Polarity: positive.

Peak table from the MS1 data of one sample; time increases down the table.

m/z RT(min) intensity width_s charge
598.182 3.81 6.1e0 5 -
177.049 3.81 5.4e0 5 -
681.083 3.82 2.2e1 5 -
102.095 3.82 1.0e1 9 -
117.938 3.82 9.1e0 9 -
145.935 3.84 1.6e1 9 -
608.114 3.85 2.9e1 6 -
318.042 3.85 2.1e1 3 -
636.069 3.85 1.5e1 4 -
610.127 3.85 1.3e1 6 -
114.972 3.86 1.1e1 4 -
585.296 3.86 6.1e0 4 -
186.959 3.87 3.2e1 4 -
328.033 3.89 1.7e1 2 -
349.155 3.91 8.8e0 4 -
143.958 3.91 8.1e0 5 -
627.166 3.92 2.9e1 6 -
100.510 3.92 9.1e0 6 -
1277.251 3.92 2.8e1 2 -
436.180 3.93 4.1e0 4 -
787.225 3.94 1.8e1 3 -
110.020 3.95 1.1e1 2 -
182.986 3.96 1.1e1 5 -
183.968 3.99 2.0e0 4 -
154.994 4.00 1.6e1 4 -
139.984 4.01 1.2e1 5 -
130.012 4.02 9.1e0 5 -
100.010 4.03 5.1e0 3 -
100.513 4.03 1.1e1 7 -
587.150 4.05 1.8e1 2 -
102.094 4.05 1.2e1 7 -
433.124 4.06 2.9e1 3 -
956.164 4.07 2.7e1 3 -
1069.120 4.07 2.6e1 3 -
596.165 4.07 1.4e1 6 -
475.042 4.07 7.1e0 4 -
332.562 4.07 4.1e0 2 -
450.993 4.08 1.6e1 7 -
431.273 4.08 8.1e0 5 -
171.994 4.10 8.1e0 5 -
